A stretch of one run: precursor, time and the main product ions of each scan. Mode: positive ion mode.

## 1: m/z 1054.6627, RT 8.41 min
1054.6622, 90
1052.6354, 64
711.4076, 21
705.4239, 26
704.4155, 47
703.4168, 100
695.5028, 19
685.4017, 23
614.3921, 19
596.4312, 44
590.3292, 19
572.3213, 33
483.3517, 33
465.3376, 33
459.2884, 18
459.2338, 54
441.2779, 26
370.2648, 32
360.2205, 23
352.2518, 22
346.1461, 28
344.2135, 20
328.1897, 20
229.1240, 20
227.1807, 41
217.1426, 24
185.1636, 25
104.0549, 19

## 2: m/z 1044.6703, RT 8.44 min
1044.6711, 100
707.4332, 1
658.4624, 1

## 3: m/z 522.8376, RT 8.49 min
493.2721, 33
481.2733, 100
464.2771, 33
463.2635, 48
441.8121, 35
423.2346, 34
400.7388, 36
399.7128, 32
394.1999, 34
383.2616, 35
382.2003, 48
360.2179, 35
354.2115, 32
350.1728, 45
325.2907, 45
320.2303, 73
269.1103, 47
267.1714, 64
261.1205, 33
238.1123, 42
226.8384, 34
225.1232, 34
198.0749, 34
171.0812, 45
125.8505, 36
107.0676, 32
102.0564, 32
82.8984, 32

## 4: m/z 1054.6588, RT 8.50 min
1054.6558, 100
1052.7069, 30
1044.6729, 37
1024.6851, 26
1023.6807, 68
1022.6888, 40
711.4557, 25
704.4199, 48
703.4073, 91
685.4622, 38
614.3781, 42
582.4116, 25
554.3289, 27
459.2907, 25
459.2316, 53
441.2731, 52
413.2714, 31
396.2430, 28
352.2524, 34
342.1955, 25
340.2541, 25
328.1911, 88
245.1867, 34
245.1393, 40
229.1231, 44
217.1389, 28
201.1261, 54
86.1029, 32

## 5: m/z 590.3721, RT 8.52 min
590.3734, 100
588.3539, 26
531.3466, 12
530.3539, 50
500.1213, 11
479.2414, 14
478.2481, 22
419.2297, 14
418.2253, 28
417.2039, 12
413.1617, 10
395.1636, 10
391.2023, 11
359.2010, 11
358.2018, 10
358.1771, 10
321.2237, 10
282.1698, 10
280.1552, 41
279.1494, 11
278.1410, 18
262.1479, 20
260.1302, 12
234.1543, 19
216.1395, 10
116.0777, 12
109.0264, 10
93.0730, 12

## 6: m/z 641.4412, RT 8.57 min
641.4403, 100
608.8286, 3
534.9057, 3
505.3382, 5
503.3371, 3
447.3030, 5
421.2341, 3
397.2853, 3
395.2553, 3
389.3261, 3
371.2453, 3
365.1752, 3
363.7294, 3
352.2808, 3
348.1776, 4
331.2209, 5
313.2026, 4
300.1659, 3
293.2086, 3
291.2173, 6
236.8722, 3
226.9557, 3
186.1224, 3
185.0987, 3
184.0455, 3
175.1491, 4
139.0796, 3
99.0914, 3

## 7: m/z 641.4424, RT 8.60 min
641.4407, 100
633.5092, 3
588.9423, 3
573.0305, 3
533.8439, 3
506.3439, 2
505.3297, 3
469.2038, 3
461.2547, 3
449.3026, 2
374.1217, 3
331.2066, 3
329.2126, 3
313.2178, 3
313.1929, 4
312.3018, 3
301.1429, 3
284.2643, 2
280.8128, 3
233.1756, 3
205.9147, 3
197.1165, 3
176.1423, 3
172.1004, 3
170.1572, 3
147.0051, 3
118.0933, 3
99.0854, 2

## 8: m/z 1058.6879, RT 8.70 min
1059.0858, 1
1058.8372, 1
1058.6879, 100

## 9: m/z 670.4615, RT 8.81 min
670.4651, 100
667.4250, 10
621.4266, 5
506.3427, 6
473.3466, 5
452.3035, 5
448.6582, 6
448.2980, 11
421.2651, 7
410.2824, 5
389.2718, 5
382.2357, 6
368.1745, 7
347.1767, 7
343.2101, 6
332.1824, 8
331.2447, 6
313.1948, 5
308.1321, 8
292.1848, 7
283.3000, 6
276.2645, 5
206.1402, 6
191.0660, 6
188.9588, 5
186.1271, 7
184.1128, 6
117.0945, 8

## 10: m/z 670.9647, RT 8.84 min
670.9680, 100
669.4193, 4
669.1297, 4
668.9548, 5
623.3640, 4
561.3755, 5
555.4381, 4
531.1517, 4
447.2988, 5
432.2761, 4
419.3310, 5
385.2811, 5
359.0248, 4
357.6814, 5
345.2390, 4
343.2100, 7
323.1404, 5
317.1863, 4
313.1985, 5
274.1805, 4
272.2026, 4
271.1476, 4
244.2033, 4
212.1078, 4
197.1169, 4
172.0972, 4
147.1234, 4
87.0487, 6

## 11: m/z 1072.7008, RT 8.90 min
1072.7041, 100
1058.6669, 5
1050.7070, 6
1043.7596, 4
1036.7306, 6
936.3678, 5
721.4439, 6
711.4643, 5
703.4120, 4
695.5104, 5
686.4921, 4
686.4446, 5
681.4436, 5
586.3640, 5
583.5083, 5
581.2920, 4
570.3829, 5
551.2524, 5
536.3414, 5
499.5618, 4
483.3456, 5
471.0095, 4
455.2292, 4
449.3192, 5
426.4186, 5
343.2615, 5
342.2090, 5
131.1252, 7

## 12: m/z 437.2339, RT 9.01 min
437.2350, 100
435.2166, 6
434.3280, 6
425.7023, 5
422.2110, 5
411.2146, 5
396.9500, 7
394.2418, 6
391.2046, 6
389.3001, 6
376.2335, 6
336.0248, 7
335.3001, 8
326.2118, 6
318.0916, 6
293.1051, 5
270.3222, 6
249.1194, 8
209.8753, 7
200.1281, 6
194.1112, 7
174.8591, 7
173.9980, 5
158.1183, 7
147.1885, 5
125.0962, 6
124.1132, 6
123.0833, 10

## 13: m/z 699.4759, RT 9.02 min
699.4749, 100
679.4591, 4
643.4247, 4
621.4359, 7
584.7642, 4
564.3729, 4
563.3769, 6
554.3486, 3
514.8745, 4
505.3259, 5
503.3835, 4
389.2552, 3
308.1592, 4
290.1398, 4
286.1472, 4
283.1155, 4
260.1258, 4
255.1612, 4
254.1026, 4
237.1106, 4
210.0342, 3
186.1252, 4
185.1339, 4
133.0884, 4
117.0848, 4
115.0762, 4
113.1312, 4
86.0950, 4

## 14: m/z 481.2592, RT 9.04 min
481.2618, 100
479.4054, 5
479.2675, 7
478.5353, 4
445.1306, 5
441.3558, 4
404.1037, 4
388.3289, 5
379.2090, 4
323.9403, 4
318.1490, 4
310.9677, 6
297.1523, 4
289.1307, 5
276.9815, 4
272.1397, 4
268.2319, 4
251.1319, 6
241.1991, 5
232.2052, 4
209.1018, 5
186.1225, 5
184.8771, 4
174.0613, 5
173.0975, 4
172.1000, 4
163.1167, 6
127.1121, 4

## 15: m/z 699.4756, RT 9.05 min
699.4761, 100
607.3305, 3
564.3859, 3
563.3893, 5
535.3402, 3
528.0934, 3
506.3331, 5
505.3340, 7
483.3092, 3
465.8541, 3
447.2980, 6
399.1366, 3
390.2472, 3
371.2812, 3
333.2696, 3
321.1418, 3
319.1765, 3
313.1982, 3
309.1829, 4
291.2169, 4
277.1075, 4
255.1647, 3
234.1968, 3
215.1615, 4
199.1654, 4
192.1036, 3
187.1084, 4
162.8986, 3

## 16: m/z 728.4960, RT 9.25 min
728.4995, 100
671.4642, 5
563.3675, 8
561.3506, 8
555.3806, 6
520.3303, 6
519.3513, 7
505.3455, 12
461.8223, 6
447.3913, 7
447.2948, 10
443.3808, 6
430.3848, 6
397.1978, 6
361.8740, 6
352.8070, 5
311.1230, 6
250.0660, 6
245.0899, 6
190.9019, 6
175.1341, 5
172.0966, 10
153.9922, 6
132.9902, 6
115.0744, 5
99.0804, 6
95.0832, 7
83.0861, 6

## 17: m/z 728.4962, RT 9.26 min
728.4966, 100
685.4487, 4
653.4445, 3
584.7465, 4
563.3810, 8
558.3072, 3
543.2856, 4
505.3482, 3
500.2944, 3
449.2345, 3
447.2852, 5
436.3142, 3
430.9702, 3
393.1827, 3
389.2509, 3
387.2350, 4
345.2237, 3
335.2035, 3
329.1280, 3
327.1044, 3
306.1689, 5
284.8152, 3
263.1586, 6
244.8439, 3
197.0393, 4
195.0965, 3
184.0730, 3
136.0959, 3

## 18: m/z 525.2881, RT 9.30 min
525.2862, 100
523.3440, 7
522.5951, 8
508.4994, 6
459.2024, 5
441.2856, 4
421.8533, 5
398.2794, 5
383.6977, 5
381.3314, 8
351.3257, 5
327.0537, 4
327.0159, 4
312.3065, 5
310.7755, 4
301.1324, 4
295.9753, 4
286.9552, 5
283.2364, 5
260.9380, 5
186.0197, 5
183.0763, 4
175.0096, 4
153.0535, 5
151.0754, 5
123.1191, 5
119.0898, 5
98.1033, 6

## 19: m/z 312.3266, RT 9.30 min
312.3253, 100
308.2889, 14
275.2676, 10
272.1434, 11
266.1107, 12
265.1452, 11
244.1568, 12
242.8416, 11
240.1110, 11
212.0994, 10
210.1988, 9
206.2119, 11
204.1448, 12
203.1462, 12
200.9311, 12
169.1066, 11
158.0820, 10
153.0560, 9
149.0252, 18
135.0819, 11
130.1218, 14
119.0876, 10
116.1065, 20
97.1017, 11
96.0917, 11
95.0830, 15
91.0589, 15
87.0439, 10

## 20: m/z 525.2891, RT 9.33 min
525.2886, 100
523.6146, 7
523.2723, 6
522.5900, 12
508.4188, 6
495.8411, 12
476.8592, 6
445.8070, 6
421.8437, 6
384.0405, 6
381.3340, 7
367.9376, 7
360.7966, 7
350.9980, 7
321.2953, 7
280.1504, 6
279.1530, 6
241.9349, 7
241.1286, 6
198.7842, 8
184.8883, 8
183.0710, 7
177.0192, 6
162.9267, 7
109.1021, 6
101.0748, 7
101.0608, 7
87.0458, 6

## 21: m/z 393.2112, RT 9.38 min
393.2099, 100
373.2683, 6
348.1994, 7
347.2875, 6
308.2088, 7
285.8049, 6
272.2518, 7
266.0330, 6
256.1086, 6
250.1287, 6
240.1080, 9
235.0892, 6
233.1244, 6
199.1067, 6
193.0472, 7
188.0915, 8
184.8877, 8
173.0979, 6
173.0665, 7
172.0925, 7
158.9951, 7
150.0584, 10
149.0956, 7
149.0263, 9
147.1264, 7
123.1126, 7
119.0834, 7
111.0447, 8

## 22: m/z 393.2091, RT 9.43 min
393.2083, 100
391.3263, 9
391.2781, 7
391.1923, 8
351.1497, 6
252.1282, 6
231.7902, 6
224.1253, 8
205.1224, 6
194.1004, 6
184.8889, 6
180.0679, 6
175.0381, 7
172.0975, 11
171.0505, 7
169.0984, 6
163.0810, 9
158.0796, 9
151.0335, 6
149.0229, 11
147.1139, 6
145.0980, 6
142.9819, 6
129.0670, 6
126.1234, 7
121.1023, 6
111.0414, 6
87.0435, 7

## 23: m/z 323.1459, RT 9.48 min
323.1431, 100
321.2830, 61
309.0568, 32
284.2953, 38
284.2472, 35
282.2065, 36
278.0202, 36
256.2579, 32
253.2153, 32
249.0196, 36
215.9902, 41
209.1364, 31
195.1321, 34
194.0479, 31
193.0883, 37
166.1390, 32
163.1624, 33
152.9992, 32
149.0226, 58
141.0892, 34
139.1128, 36
135.1233, 30
117.0657, 34
111.0477, 41
109.0978, 32
109.0085, 40
102.0964, 38
97.0644, 34

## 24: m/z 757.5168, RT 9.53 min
757.5181, 100
737.5344, 8
638.5107, 8
563.3747, 10
505.3215, 8
478.2976, 7
448.2974, 8
447.3007, 11
433.1314, 7
421.2254, 7
395.7926, 7
393.2617, 7
387.2340, 8
382.7409, 9
285.9698, 11
285.8186, 7
284.8159, 13
264.0818, 7
256.8795, 8
255.1051, 8
254.1025, 10
249.8617, 10
246.0149, 7
240.0836, 7
224.0577, 7
220.1208, 7
172.0926, 9
157.1234, 9

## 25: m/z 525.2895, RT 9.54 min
525.2888, 100
523.5983, 10
523.4135, 9
522.5920, 21
497.3822, 9
482.2968, 9
481.3859, 8
477.8282, 8
447.3870, 11
443.8119, 9
432.2672, 9
415.6871, 7
390.8175, 9
318.8879, 9
291.8216, 8
284.8247, 9
215.1765, 10
192.8955, 7
189.0224, 7
184.8941, 7
177.1634, 10
163.0030, 9
158.9702, 8
124.1205, 8
110.1012, 9
103.1338, 8
97.1038, 10
87.0422, 8

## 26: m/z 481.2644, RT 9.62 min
481.2608, 100
438.2718, 4
419.3463, 4
417.0820, 4
377.2421, 4
329.1602, 4
312.3228, 4
299.3191, 4
291.2816, 4
281.1928, 4
273.1808, 4
261.1790, 4
244.2131, 4
237.0591, 4
221.1895, 4
215.1063, 4
190.1389, 4
189.1097, 5
184.9072, 4
175.1491, 4
173.1057, 5
169.0395, 5
161.1352, 3
157.1133, 4
142.9443, 4
125.0989, 4
105.0711, 3
91.0542, 5

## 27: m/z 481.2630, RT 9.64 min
481.2610, 100
479.2456, 5
479.1669, 5
466.2516, 4
463.3692, 5
462.2659, 5
437.3525, 5
434.3106, 4
423.2549, 6
344.2247, 8
281.2394, 6
273.0887, 4
254.0965, 12
247.0883, 6
243.0864, 5
240.0833, 5
236.9856, 4
235.1988, 6
187.1140, 5
185.1370, 6
180.9176, 5
174.0380, 5
161.1276, 6
133.0840, 4
130.1400, 5
127.1078, 4
125.1300, 4
109.1000, 4

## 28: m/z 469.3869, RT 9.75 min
469.3856, 100
467.4285, 4
466.5321, 4
453.2502, 3
449.2935, 3
346.8766, 4
332.9980, 3
331.1977, 4
303.0312, 3
299.1027, 3
291.7740, 4
284.8168, 4
263.2393, 4
254.1043, 5
253.7920, 4
251.3185, 4
240.2314, 4
235.2387, 4
221.1394, 4
219.1015, 3
216.1222, 4
179.1362, 4
173.1068, 3
172.0964, 3
165.1290, 3
137.1321, 5
125.0657, 3
123.1126, 3

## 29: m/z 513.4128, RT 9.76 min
513.4125, 100
485.3223, 8
459.3647, 9
431.4326, 9
403.3979, 9
389.3805, 11
387.3708, 9
370.2789, 8
370.2407, 8
366.1404, 9
354.4104, 9
343.2138, 8
284.2714, 9
283.2617, 8
270.2484, 9
269.8792, 9
263.2360, 11
257.2619, 8
255.8832, 8
226.9172, 10
226.8903, 10
201.9865, 9
201.1681, 9
190.9018, 8
183.9571, 9
181.9513, 9
128.0735, 10
111.0774, 9

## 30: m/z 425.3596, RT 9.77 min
425.3589, 100
423.1994, 7
415.1355, 7
376.7906, 6
322.1904, 7
311.1332, 7
301.1274, 7
260.1008, 7
254.1182, 7
228.1285, 7
224.2332, 8
221.9618, 7
210.1038, 6
198.1038, 7
187.1195, 8
179.0643, 7
175.1597, 7
173.1011, 7
171.0822, 7
163.0105, 10
153.1644, 8
153.0881, 6
150.1363, 7
143.9586, 7
143.0918, 7
141.1250, 7
123.1201, 7
109.1001, 8

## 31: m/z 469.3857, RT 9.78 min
469.3849, 100
451.2548, 9
427.2642, 7
421.2741, 7
420.2425, 8
391.1946, 7
380.0582, 7
303.0034, 7
300.1451, 9
271.2473, 8
270.2411, 15
260.2355, 8
254.0962, 13
242.2041, 8
227.1980, 15
223.8761, 8
219.1191, 8
201.1285, 8
193.0279, 8
165.0523, 8
163.9051, 7
163.1545, 10
162.9953, 7
162.9268, 7
145.1057, 8
109.1022, 9
107.9673, 9
99.0922, 7

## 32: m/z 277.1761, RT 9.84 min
237.1353, 10
219.0540, 18
201.0443, 26
197.1199, 10
182.0998, 14
180.1509, 10
173.0942, 10
172.1209, 10
172.1002, 13
168.9979, 11
165.0673, 11
164.1008, 10
164.0728, 11
159.1252, 10
150.0240, 11
149.0978, 11
149.0230, 100
147.0491, 17
145.1006, 10
133.0976, 18
131.0963, 11
131.0781, 11
121.0282, 11
117.0400, 13
110.9117, 11
88.0463, 11
87.0587, 15
87.0438, 17

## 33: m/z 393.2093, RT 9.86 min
393.2076, 100
391.2884, 8
390.3534, 5
374.1865, 5
346.2176, 6
345.3083, 6
343.3349, 6
318.2879, 5
318.1531, 6
306.1322, 6
273.1774, 6
262.1500, 6
256.2137, 5
248.1048, 5
205.0603, 5
186.1146, 6
185.8869, 7
184.8882, 6
179.0668, 5
167.0784, 5
158.0876, 8
149.1320, 6
149.0227, 11
148.9839, 7
147.1165, 6
125.0633, 8
119.0855, 8
111.1168, 6

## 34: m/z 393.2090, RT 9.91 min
393.2061, 100
391.2409, 10
391.1859, 15
375.3210, 8
363.2126, 8
354.3645, 8
345.1304, 9
336.3317, 8
317.2807, 8
286.1606, 8
277.1436, 8
266.8631, 9
245.1389, 8
227.0544, 8
205.1596, 8
198.0446, 9
189.1694, 10
172.0971, 9
168.0688, 8
161.0744, 8
150.0312, 8
149.0264, 15
145.0982, 9
140.0358, 10
134.0970, 8
121.0259, 8
90.9786, 9
85.0982, 8

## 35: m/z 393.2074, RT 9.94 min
393.2083, 100
391.3665, 16
391.2521, 13
378.3341, 10
377.3450, 11
377.1712, 10
349.1891, 10
348.3205, 11
337.2249, 11
331.2650, 10
325.2255, 13
210.1174, 9
186.1113, 11
179.1514, 9
172.0971, 10
167.9680, 9
163.1418, 10
151.1165, 13
149.0232, 16
147.1138, 10
135.0746, 10
134.0531, 10
121.0976, 14
115.0845, 15
112.0784, 12
107.0600, 12
95.0943, 9
90.9667, 20

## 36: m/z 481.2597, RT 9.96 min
481.2615, 100
479.2464, 14
478.7309, 6
477.8180, 6
466.3942, 6
446.5114, 9
418.4118, 9
417.4019, 6
382.8602, 7
346.0357, 7
343.3122, 6
311.1464, 6
238.0727, 6
223.1415, 7
213.1047, 6
203.1119, 8
200.1960, 6
199.0361, 8
172.0973, 7
171.1234, 6
149.0953, 6
146.9308, 6
135.1187, 6
133.0838, 6
116.0549, 8
109.1030, 9
95.9610, 6
85.0285, 7

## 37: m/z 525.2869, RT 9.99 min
525.2896, 100
523.2706, 15
485.3921, 8
460.4174, 12
433.3751, 10
377.3116, 11
357.1435, 10
278.1114, 9
254.0992, 8
247.2009, 8
241.0391, 8
235.2416, 10
221.1540, 13
217.1930, 9
208.1089, 9
206.1978, 9
193.0417, 9
186.1066, 9
183.1840, 8
172.0982, 11
165.1672, 10
154.9382, 12
149.1369, 10
149.0932, 9
137.1350, 12
136.1190, 9
135.1194, 10
97.0998, 11

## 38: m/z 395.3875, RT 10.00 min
393.2567, 21
393.2092, 100
379.3131, 13
350.1877, 13
349.1793, 16
349.0010, 13
322.2438, 17
305.2774, 15
302.2460, 14
263.2488, 14
253.1052, 13
226.0675, 20
208.2408, 14
193.1218, 14
172.0978, 13
166.1727, 16
162.0500, 17
161.9918, 21
158.0790, 24
154.0512, 16
151.1146, 13
150.0256, 14
149.1490, 21
137.1367, 13
129.0697, 15
123.0833, 17
109.1010, 32
105.9322, 18

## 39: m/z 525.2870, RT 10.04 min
525.2866, 100
523.4537, 7
523.2735, 11
522.2946, 7
481.3997, 8
481.3649, 10
477.4201, 13
459.4580, 8
417.0859, 7
415.3543, 8
387.2491, 8
352.3809, 9
337.2954, 8
333.0811, 8
318.2985, 8
298.9167, 7
297.1837, 7
281.2127, 9
244.1040, 8
190.9004, 17
172.0924, 14
161.1352, 9
135.1189, 9
135.0773, 9
133.0817, 11
123.0838, 11
97.1017, 12
95.0849, 9

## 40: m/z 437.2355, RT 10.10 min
437.2361, 100
435.2122, 11
434.3357, 7
391.3479, 6
368.1550, 7
334.2068, 6
312.6743, 6
295.8796, 6
279.1333, 6
257.1534, 6
242.1019, 6
229.1143, 6
224.1170, 6
224.0665, 6
186.1132, 10
184.1592, 6
172.0965, 6
153.1323, 7
147.1132, 10
141.0895, 6
134.0651, 7
133.0657, 7
113.0913, 7
101.0589, 6
98.9893, 8
97.0665, 7
93.0721, 7
79.0539, 8

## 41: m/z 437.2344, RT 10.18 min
437.2345, 100
421.2897, 5
405.6759, 5
395.2935, 6
364.0640, 5
350.4354, 6
315.1215, 6
300.3168, 6
268.1279, 7
267.0540, 6
254.2382, 5
240.0984, 6
214.2148, 5
207.2177, 7
187.1246, 7
186.1063, 5
175.1462, 5
173.0820, 6
172.0964, 11
163.1464, 5
160.0870, 6
155.9243, 5
152.0786, 6
135.0864, 6
101.0627, 7
98.9971, 5
95.0849, 5
90.9782, 5

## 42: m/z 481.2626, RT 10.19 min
481.2612, 100
466.2615, 6
456.4716, 8
445.3617, 6
399.8476, 6
392.8627, 7
384.9209, 7
374.3477, 8
351.2508, 6
323.1432, 6
315.1850, 8
286.1675, 6
278.2372, 6
254.0956, 11
241.2579, 6
231.1373, 6
230.1109, 6
172.0955, 6
167.1116, 6
163.0838, 6
141.1153, 7
139.1129, 6
130.0923, 7
116.0079, 7
115.0549, 8
111.0813, 9
109.1062, 8
95.0868, 6

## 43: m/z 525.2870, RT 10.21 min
525.2861, 100
523.2896, 16
495.8457, 9
483.3790, 8
479.4014, 8
478.8271, 9
443.3964, 7
373.1487, 10
364.1796, 8
355.0199, 9
343.2499, 8
297.2280, 9
247.0881, 9
235.0797, 8
229.1922, 8
193.0028, 9
192.9034, 7
190.8998, 11
183.1219, 8
182.0448, 8
165.1286, 7
163.0737, 8
161.1275, 7
154.1324, 10
151.1510, 7
144.0681, 7
119.0832, 10
107.0109, 7

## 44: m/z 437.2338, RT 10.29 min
437.2344, 100
435.2760, 9
435.2261, 24
421.9305, 10
394.1759, 9
393.4106, 10
387.2214, 10
383.7596, 11
366.3527, 10
333.1497, 10
321.0918, 10
285.1831, 9
273.1049, 9
268.1088, 13
255.2217, 11
208.0914, 9
187.1491, 11
186.1036, 10
172.0939, 19
153.0559, 9
151.0655, 10
146.0240, 10
134.1040, 10
107.9548, 10
101.0627, 9
95.0868, 18
87.0457, 11
73.0279, 13

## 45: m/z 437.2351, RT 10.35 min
437.2346, 100
435.3563, 8
435.2135, 9
421.3176, 8
419.4021, 9
389.3791, 9
333.2327, 15
324.9534, 8
323.1534, 8
307.2978, 8
300.1545, 8
297.2172, 10
297.1932, 9
291.3080, 8
269.1212, 10
268.1137, 19
267.1584, 9
249.2327, 8
214.9104, 8
209.1563, 8
197.1587, 10
197.1224, 9
186.1106, 13
157.0979, 8
117.0678, 8
113.0592, 8
107.0868, 10
95.0828, 9

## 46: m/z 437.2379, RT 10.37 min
437.2349, 100
435.3254, 8
435.2301, 10
309.1897, 10
303.3108, 9
303.1101, 11
291.3151, 8
273.1804, 8
261.1144, 8
253.1933, 10
231.0950, 8
212.0876, 9
194.1422, 9
186.1132, 20
173.1342, 8
172.0974, 8
171.1209, 8
169.1659, 8
161.1350, 8
159.1101, 8
141.0893, 9
137.0620, 9
119.0875, 9
113.0636, 9
109.1041, 17
101.0667, 8
100.0740, 8
93.1314, 12

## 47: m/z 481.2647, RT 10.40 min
481.2633, 100
479.3853, 10
479.2521, 15
478.4363, 7
467.2777, 8
466.2494, 6
435.1771, 6
434.4118, 6
391.3400, 6
333.9271, 6
309.1727, 6
302.8788, 5
268.1153, 8
263.1262, 6
254.0997, 14
241.9904, 7
239.0527, 6
186.1174, 6
178.1742, 5
177.0193, 6
161.1275, 7
159.0828, 7
148.9840, 6
135.1167, 6
135.0866, 6
123.0751, 6
119.0899, 7
103.0590, 11

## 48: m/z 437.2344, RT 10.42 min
437.2346, 100
435.2519, 9
434.4188, 9
408.2873, 8
396.0495, 11
376.2430, 10
269.0993, 9
268.1153, 20
267.2731, 8
263.2360, 9
203.1408, 9
202.1099, 10
201.0102, 8
191.1793, 10
185.8898, 11
184.8911, 9
172.0999, 15
158.0841, 8
156.1705, 10
138.0952, 9
137.0972, 8
127.1102, 8
125.0679, 14
106.0837, 11
105.0889, 11
97.0156, 12
95.0870, 14
87.0422, 9

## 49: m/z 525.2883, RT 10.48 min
525.2888, 100
523.4581, 13
523.4117, 14
506.3141, 10
463.4693, 11
461.4456, 11
447.2980, 8
431.3536, 8
423.0994, 9
419.3420, 9
418.2924, 8
416.0188, 9
333.1173, 10
305.2251, 9
299.0782, 10
269.8756, 9
253.2568, 9
227.0637, 8
225.2193, 10
201.1706, 8
197.9274, 12
191.0389, 9
190.9071, 9
172.0987, 13
169.0601, 10
165.1236, 8
146.9142, 8
123.1191, 9

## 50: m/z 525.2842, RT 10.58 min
525.2891, 100
523.3895, 12
505.3033, 11
483.4182, 9
480.3741, 12
479.2664, 9
453.7741, 10
441.8072, 8
415.3133, 9
384.2581, 10
357.1987, 9
356.1706, 9
347.1684, 8
314.1272, 9
300.2789, 9
273.1081, 8
269.2227, 9
219.0628, 10
215.9348, 9
193.2016, 12
191.0360, 13
187.1029, 11
172.0948, 10
162.9957, 9
151.1583, 10
148.9837, 22
133.0999, 10
85.1038, 10

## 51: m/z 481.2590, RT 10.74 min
481.2606, 100
479.2490, 9
444.3211, 7
439.3133, 7
439.1822, 9
433.2495, 7
370.9854, 7
361.3126, 7
345.0525, 7
343.2151, 11
323.2069, 7
311.1075, 8
284.8973, 7
256.0985, 7
254.0951, 7
245.1043, 10
235.0945, 7
221.0055, 8
206.9485, 7
203.1825, 9
186.1141, 7
174.0322, 7
172.0949, 29
149.0951, 7
135.1139, 10
125.1007, 10
120.9913, 9
85.0303, 9

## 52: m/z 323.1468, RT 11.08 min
323.1457, 100
321.2029, 15
308.0301, 21
296.0884, 12
290.0172, 13
278.0164, 14
277.1443, 10
262.1888, 10
260.0079, 18
259.8957, 10
257.9925, 12
251.1221, 32
246.9011, 10
240.1235, 11
238.8820, 13
231.1347, 10
220.8678, 10
201.0158, 14
172.0981, 33
168.0099, 10
155.9941, 11
155.1016, 10
145.0195, 11
117.9840, 10
116.9714, 11
115.9648, 25
107.0749, 10
87.0445, 12

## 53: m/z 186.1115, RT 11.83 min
184.0780, 6
171.1066, 6
160.1073, 7
143.9575, 7
135.9694, 7
131.9730, 6
129.9687, 12
128.9634, 39
127.9733, 19
126.9668, 28
119.9729, 9
118.9934, 6
118.9661, 43
117.9780, 26
116.9712, 100
114.9667, 7
106.9053, 8
103.9681, 7
102.9577, 7
101.0598, 17
100.9781, 6
100.9571, 8
100.0779, 11
99.9690, 29
98.9597, 41
88.9151, 6
84.9459, 8
66.9131, 6

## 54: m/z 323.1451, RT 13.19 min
323.1451, 62
282.0723, 12
262.1586, 12
261.8901, 15
251.1284, 37
245.9980, 10
240.1562, 10
238.8788, 11
233.8961, 27
228.8906, 14
225.0514, 11
217.0544, 11
215.8907, 15
210.8820, 13
202.8651, 11
186.1106, 11
184.9782, 19
172.0957, 100
159.0746, 10
158.0808, 11
157.0229, 13
154.0135, 13
132.9895, 15
122.0929, 11
116.9708, 11
115.9647, 23
112.0742, 14
87.0442, 15

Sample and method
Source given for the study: environmental samples
Mass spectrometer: maXis
Preparation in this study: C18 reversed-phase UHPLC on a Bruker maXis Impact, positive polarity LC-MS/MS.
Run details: material: bacterial isolate; setting: cave
Data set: Cave Bacteria Metabolic Profiling
Keywords: Cave Bacteria
Repository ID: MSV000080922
